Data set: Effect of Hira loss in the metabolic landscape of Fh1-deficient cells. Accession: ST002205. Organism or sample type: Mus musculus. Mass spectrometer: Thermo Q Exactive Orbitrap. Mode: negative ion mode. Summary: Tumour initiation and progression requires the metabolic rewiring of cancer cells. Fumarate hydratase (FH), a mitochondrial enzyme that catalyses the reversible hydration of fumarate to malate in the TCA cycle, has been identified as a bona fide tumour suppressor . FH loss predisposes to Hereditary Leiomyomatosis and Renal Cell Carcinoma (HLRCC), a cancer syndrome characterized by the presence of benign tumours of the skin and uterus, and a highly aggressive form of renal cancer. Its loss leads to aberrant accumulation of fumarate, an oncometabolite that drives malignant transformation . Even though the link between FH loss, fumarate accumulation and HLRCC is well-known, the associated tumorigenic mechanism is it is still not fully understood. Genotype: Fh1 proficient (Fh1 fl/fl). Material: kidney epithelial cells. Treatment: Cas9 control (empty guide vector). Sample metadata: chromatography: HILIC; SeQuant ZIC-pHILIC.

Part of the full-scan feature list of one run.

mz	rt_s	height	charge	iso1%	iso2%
115.004	261	1.9e6	1	5	-
148.044	264	5.9e6	-	-	-
131.091	264	3.7e6	1	4	-
139.007	264	1.7e6	-	-	-
101.061	265	2.0e6	-	-	-
157.124	265	1.7e6	-	-	-
124.992	272	2.9e6	1	2	5
189.041	272	2.7e6	1	8	-
157.124	272	1.9e6	-	-	-
148.044	275	3.0e7	1	5	5
322.010	275	4.4e6	-	-	-
170.997	276	3.1e6	1	4	2
203.068	276	1.6e6	1	8	-
139.007	277	3.2e6	1	4	4
101.061	280	2.0e6	-	-	-
157.124	285	1.8e6	-	-	-
101.061	287	2.0e6	-	-	-
203.083	293	1.7e7	1	12	1
377.049	293	1.5e6	1	14	-
414.171	293	1.3e6	1	21	-
157.026	305	1.8e6	1	6	-
101.061	308	2.1e6	-	-	-
151.026	311	5.1e6	1	5	-
116.072	334	4.0e7	1	5	1
172.958	334	2.3e6	-	-	-
94.981	338	3.1e6	-	-	-
124.122	339	1.0e7	1	6	1
101.061	341	2.0e6	-	-	-
151.061	356	5.6e6	1	5	-
139.007	359	2.8e6	-	-	-
101.061	362	2.0e6	-	-	-
114.056	366	1.9e7	1	7	1
80.917	368	2.6e6	-	-	-
101.061	369	2.0e6	-	-	-
91.022	369	1.8e6	-	-	-
157.124	371	1.8e6	-	-	-
135.030	374	2.0e6	-	-	-
252.885	380	2.6e6	-	-	-
80.917	381	3.0e6	-	-	-
78.919	381	2.7e6	-	-	-
254.883	383	2.7e6	-	-	-
166.055	384	1.3e7	-	-	-
101.061	384	2.0e6	-	-	-
78.919	391	1.6e6	-	-	-
96.970	392	2.3e6	-	-	-
98.967	396	1.6e6	-	-	-
258.983	397	2.9e6	1	7	96
96.970	401	7.8e6	-	-	-
132.868	403	1.4e6	-	-	-
89.024	409	2.8e6	-	-	-
367.106	411	1.9e7	1	13	3
96.970	411	1.3e7	-	-	-
179.056	411	5.6e6	1	7	-
366.110	411	4.5e6	-	-	-
218.033	411	2.7e6	-	-	-
217.036	411	1.2e6	-	-	-
98.967	413	6.0e6	-	-	-
215.033	414	1.2e8	1	7	34
135.030	417	3.6e6	-	-	-
361.008	418	3.8e6	1	13	5
134.895	418	1.9e6	-	-	-
170.997	420	2.1e6	-	-	-
180.067	422	2.0e7	1	10	-
283.030	422	5.7e6	-	-	-
139.007	422	3.1e6	-	-	-
319.007	422	3.1e6	1	17	37
282.034	422	1.3e6	-	-	-
417.181	425	1.7e6	1	28	30
135.030	426	4.3e6	-	-	-
209.935	426	1.4e6	1	10	37
246.058	427	1.3e7	1	8	37
208.935	427	1.3e7	1	0	41
286.913	427	2.4e6	-	-	-
216.044	427	2.0e6	-	-	-
196.065	428	1.5e6	1	7	-
169.099	429	3.6e6	1	8	-
312.909	431	1.7e6	1	28	45
96.970	433	2.1e7	-	-	-
98.967	434	7.4e6	-	-	-
330.920	435	1.5e6	-	-	-
157.037	436	8.9e6	1	4	-
92.928	436	1.3e6	-	-	-
105.019	438	1.2e6	-	-	-
135.030	441	3.7e6	-	-	-
94.981	441	1.2e6	-	-	-
96.970	443	2.2e7	-	-	-
128.036	443	5.9e6	-	-	-
98.967	446	8.1e6	-	-	-
135.030	447	3.9e6	-	-	-
105.019	447	2.6e6	-	-	-
128.036	449	8.5e6	-	-	-
98.967	450	9.0e6	-	-	-
89.024	450	3.1e6	-	-	-
75.009	450	1.3e6	1	2	-
105.019	451	3.7e6	-	-	-
130.036	451	1.3e6	-	-	-
117.019	453	2.2e6	1	7	-
158.082	456	2.1e6	-	-	-
96.970	457	2.4e7	-	-	-
217.049	458	1.3e8	1	7	34
117.019	460	3.2e6	-	-	-
105.019	463	5.7e6	1	3	-
160.062	463	1.5e6	1	8	-
158.082	464	2.3e6	1	9	-
129.033	465	3.5e7	1	5	-
133.052	465	2.9e7	1	0	1
128.036	465	1.7e7	1	5	10
119.035	465	9.6e6	1	5	1
105.019	465	5.3e6	1	4	-
192.067	465	3.0e6	1	13	-
183.083	465	2.7e6	1	11	-
116.035	465	1.6e6	1	6	-
146.046	465	1.2e6	-	-	-
96.970	466	2.6e7	1	1	38
75.009	466	1.3e6	-	-	-
285.046	468	7.8e6	1	5	3
134.895	468	2.3e6	-	-	-
284.050	468	1.9e6	-	-	-
207.069	468	1.6e6	-	-	-
287.053	469	3.2e6	1	12	-
220.049	469	2.9e6	-	-	-
208.935	469	2.5e6	-	-	-
181.072	470	2.0e7	1	7	-
165.041	470	1.5e6	1	6	-
132.868	470	1.5e6	-	-	-
371.137	471	1.7e7	1	12	3
135.030	471	4.9e6	1	4	7
134.895	471	4.7e6	-	-	-
370.141	471	4.1e6	-	-	-
136.892	471	1.4e6	-	-	-
130.088	472	1.3e6	1	8	-
101.061	473	2.0e6	-	-	-
143.108	475	1.8e6	-	-	-
325.095	475	1.5e6	1	13	-
211.002	475	1.5e6	1	6	-
139.007	477	1.5e6	-	-	-
101.061	479	2.1e6	-	-	-
157.124	479	1.9e6	-	-	-
167.021	482	3.6e6	1	5	-
129.033	486	1.3e6	-	-	-
140.072	487	1.8e6	-	-	-
166.055	491	1.5e7	-	-	-
170.997	491	2.4e6	-	-	-
139.007	493	3.4e6	-	-	-
368.125	495	1.8e6	-	-	-
369.122	497	7.3e6	-	-	-
245.115	497	3.1e6	1	10	-
217.030	498	1.0e7	-	-	-
71.014	499	1.2e6	-	-	-
245.044	500	1.7e7	1	7	2
139.007	500	3.8e6	-	-	-
113.025	500	2.3e6	-	-	-
215.033	501	2.9e7	1	7	-
94.981	501	3.0e6	-	-	-
170.997	504	3.1e6	-	-	-
139.007	505	4.4e6	-	-	-
349.162	505	2.1e6	-	-	-
179.056	508	7.8e6	1	6	-
359.121	509	2.6e6	1	13	5
89.024	511	6.5e6	1	3	-
113.025	511	3.0e6	-	-	-
101.024	511	2.0e6	-	-	-
169.099	511	1.9e6	-	-	-
71.014	511	1.7e6	-	-	-
361.008	511	1.6e6	1	14	-
283.031	511	1.5e6	1	6	-
101.061	512	2.0e6	-	-	-
170.997	519	3.2e6	-	-	-
242.052	519	2.1e6	1	13	-
72.009	519	1.8e6	-	-	-
298.115	520	7.4e7	1	12	2
305.105	520	1.3e6	-	-	-
329.140	520	1.2e6	1	12	-
118.051	521	9.8e7	1	4	1
306.101	521	5.6e6	1	10	-
546.174	521	1.2e6	-	-	-
367.106	522	4.3e7	1	14	-
366.110	522	1.1e7	-	-	-
139.007	522	4.6e6	-	-	-
547.170	523	5.1e6	-	-	-
101.024	524	2.2e6	-	-	-
119.035	524	2.2e6	-	-	-
311.110	524	1.2e6	-	-	-
383.101	525	2.5e6	1	14	3
131.046	525	2.0e6	-	-	-
195.051	527	1.7e7	1	6	2
71.013	527	1.6e6	-	-	-
113.025	528	3.5e6	1	6	-
89.024	529	6.8e6	-	-	-
94.981	529	2.9e6	-	-	-
119.035	529	2.4e6	-	-	-
143.035	529	1.9e6	-	-	-
71.014	529	1.7e6	1	5	-
143.108	530	1.7e6	-	-	-
171.007	531	5.4e6	-	-	-
101.061	534	2.1e6	-	-	-
157.124	534	1.9e6	1	12	-
126.003	535	8.3e6	-	-	-
94.981	535	3.1e6	-	-	-
88.040	538	4.4e6	-	-	-
89.024	539	4.8e6	-	-	-
115.077	539	2.3e6	-	-	-
335.096	539	2.2e6	1	10	10
130.051	539	2.1e6	1	8	-
125.007	539	1.8e6	-	-	-
124.008	540	2.5e8	1	0	4
249.023	540	9.0e6	1	4	9
88.040	542	2.4e7	-	-	-
304.072	542	9.8e6	1	9	6
125.011	542	5.7e6	-	-	-
165.020	542	1.6e6	-	-	-
140.072	543	3.0e6	-	-	-
139.007	543	1.9e6	-	-	-
124.011	543	1.9e6	1	8	79
381.111	544	7.9e6	1	10	1
101.061	544	2.0e6	-	-	-
305.046	545	1.3e6	1	12	-
310.126	545	1.3e6	1	9	-
88.040	546	3.5e7	1	3	-
130.062	546	6.0e6	1	5	-
184.062	547	1.3e6	-	-	-
387.166	549	4.8e6	1	13	2
88.040	550	3.2e7	-	-	-
299.102	551	4.2e6	1	10	-
302.102	551	2.6e6	1	14	-
242.081	551	2.2e6	-	-	-
318.097	552	7.0e7	1	10	2
171.007	552	5.8e7	1	3	1
256.096	552	8.9e6	1	8	2
197.022	552	7.5e6	1	6	1
428.110	552	2.7e6	1	13	3
226.049	552	2.7e6	1	7	-
513.200	552	1.8e6	1	20	4
147.030	552	1.6e6	-	-	-
575.201	552	1.3e6	1	19	-
230.020	552	1.3e6	-	-	-
215.033	554	1.3e7	-	-	-
217.030	554	4.4e6	-	-	-
96.970	554	4.3e6	-	-	-
292.073	554	3.0e6	1	7	35
217.049	554	1.3e6	-	-	-
115.077	555	2.3e6	-	-	-
154.062	557	3.3e7	1	6	-
143.108	557	1.7e6	-	-	-
161.057	560	1.3e6	1	6	-
108.013	566	3.2e6	1	3	5
281.978	566	2.7e6	-	-	-
101.061	566	1.9e6	-	-	-
288.121	568	8.4e6	1	12	1
139.007	568	2.6e6	-	-	-
94.981	570	4.3e6	-	-	-
172.958	573	1.6e6	-	-	-
101.061	574	1.8e6	-	-	-
215.033	575	8.8e6	-	-	-
217.030	575	2.9e6	-	-	-
318.097	575	2.2e6	-	-	-
96.970	575	2.0e6	-	-	-
217.049	575	1.4e6	-	-	-
101.061	579	2.0e6	-	-	-
125.036	582	1.6e6	-	-	-
291.132	584	5.2e6	1	11	1
356.151	584	4.5e6	1	13	3
145.062	586	3.8e8	1	0	1
146.065	586	2.1e7	1	1	-
127.052	586	1.8e7	1	5	-
128.036	586	9.1e6	1	5	-
313.114	586	3.9e6	1	11	-
167.044	586	1.6e6	-	-	-
94.981	588	3.4e6	-	-	-
145.057	588	2.1e6	-	-	-
145.057	588	1.6e6	-	-	-
231.099	591	1.3e6	1	11	-
131.046	592	6.1e6	1	5	-
319.028	595	3.8e6	1	10	7
88.040	595	2.2e6	1	4	-
101.061	598	2.0e6	-	-	-
91.022	598	1.9e6	-	-	-
166.055	599	1.2e7	-	-	-
172.958	605	2.5e6	-	-	-
74.025	606	3.2e6	-	-	-
118.051	606	2.0e6	1	6	-
195.051	608	6.3e6	1	6	-
94.981	608	5.3e6	-	-	-
140.072	608	3.2e6	-	-	-
157.051	608	1.6e6	1	9	-
139.007	609	5.0e6	1	4	4
170.997	609	4.9e6	1	4	5
238.109	609	1.4e6	1	14	-
173.046	609	1.2e6	1	8	-
74.025	610	5.7e6	1	2	-
104.035	612	6.6e7	1	3	1
72.009	612	1.5e6	-	-	-
278.001	613	8.7e6	-	-	-
143.108	616	1.7e6	-	-	-
115.077	618	2.3e6	-	-	-
217.083	618	1.2e6	1	11	-
306.077	624	9.7e7	1	10	4
214.049	624	2.7e7	1	5	1
521.134	624	2.5e6	1	19	-
101.061	625	2.0e6	-	-	-
218.067	626	3.8e6	1	10	-
662.104	626	3.5e6	1	25	6
540.055	626	1.4e6	1	21	-
102.056	627	1.0e7	1	4	-
161.046	627	5.0e6	1	9	-
146.046	628	3.4e8	1	0	1
128.036	628	2.6e7	1	5	1
147.049	628	1.9e7	1	2	1
357.135	629	1.7e6	1	12	-
315.082	629	1.2e6	1	12	-
101.061	634	1.9e6	-	-	-
231.063	636	3.1e7	1	9	1
188.057	636	5.5e6	1	8	1
247.094	639	5.7e6	1	10	1
132.030	639	1.4e6	-	-	-
94.981	641	4.9e6	-	-	-
302.100	641	3.7e6	1	12	-
261.073	642	2.3e7	1	10	1
304.116	643	8.2e6	1	12	2
115.077	644	2.3e6	-	-	-
115.004	648	1.3e6	1	6	-
132.030	649	8.9e7	1	4	1
88.040	649	2.5e6	1	3	-
273.039	650	2.7e6	1	8	-
146.046	653	2.0e7	-	-	-
145.062	653	2.8e6	-	-	-
231.063	653	1.4e6	-	-	-
214.049	653	1.4e6	-	-	-
157.124	654	1.8e6	-	-	-
174.041	656	6.2e7	1	7	1
130.051	656	2.0e6	1	6	-
244.060	657	1.4e7	1	6	1
96.970	657	1.1e7	-	-	-
182.059	657	8.3e6	1	6	-
78.959	657	1.5e6	-	-	-
225.065	657	1.3e6	1	8	-
122.985	658	1.3e6	-	-	-
78.959	661	1.4e6	-	-	-
101.061	662	1.8e6	-	-	-
89.024	664	1.5e6	-	-	-
115.077	665	2.2e6	-	-	-
101.061	666	1.9e6	-	-	-
91.022	666	1.8e6	-	-	-
140.072	669	1.8e6	-	-	-
128.036	670	1.8e6	1	5	-
87.009	670	1.5e6	-	-	-
112.041	670	1.4e6	1	5	-
146.046	671	1.2e7	1	5	-
203.068	671	4.9e6	1	9	2
215.033	671	1.8e6	1	6	37
185.057	671	1.5e6	1	10	-
179.056	672	3.0e7	1	7	1
367.106	672	9.3e6	1	13	3
366.110	672	2.4e6	-	-	-
359.120	672	1.8e6	1	14	-
283.030	672	1.7e6	-	-	-
145.062	672	1.4e6	1	5	-
175.025	673	5.6e6	1	7	-
229.083	673	4.6e6	1	9	3
139.007	673	3.0e6	1	4	-
87.009	673	2.0e6	1	3	-
361.008	673	1.5e6	1	14	8
171.007	674	1.3e7	1	4	-
157.124	676	1.8e6	-	-	-
233.078	677	3.6e6	1	9	-
101.061	677	1.7e6	-	-	-
73.029	678	1.9e6	-	-	-
239.017	679	6.2e6	1	6	9
258.039	679	3.3e6	1	7	-
117.020	681	5.8e7	1	4	1
166.055	681	6.5e6	-	-	-
129.020	681	2.0e6	1	12	-
147.030	685	2.6e7	1	6	1
129.020	685	4.4e6	1	5	-
101.061	685	1.8e6	-	-	-
168.991	687	6.8e6	1	3	-
246.969	687	2.3e6	-	-	-
324.946	687	1.3e6	1	9	5
338.989	688	5.8e6	1	7	3
101.024	690	6.5e6	-	-	-
78.959	691	2.3e6	-	-	-
146.018	691	1.3e6	-	-	-
606.076	692	3.3e7	1	20	5
210.029	692	1.2e7	1	5	1
194.997	692	6.3e6	1	6	4
115.077	692	2.3e6	-	-	-
315.013	692	2.0e6	1	10	3
192.018	692	1.4e6	1	6	-
302.534	692	1.3e6	2	28	-
145.014	694	4.7e7	1	6	1
101.024	694	1.2e7	1	5	1
613.142	698	1.7e6	1	24	7
200.987	699	1.9e6	1	7	4
101.061	701	1.9e6	-	-	-
229.012	702	2.2e6	1	5	-
333.060	703	2.9e7	1	10	2
166.055	703	6.4e6	-	-	-
140.072	703	1.4e6	1	9	-
172.958	703	1.3e6	-	-	-
199.970	705	2.8e6	1	3	8
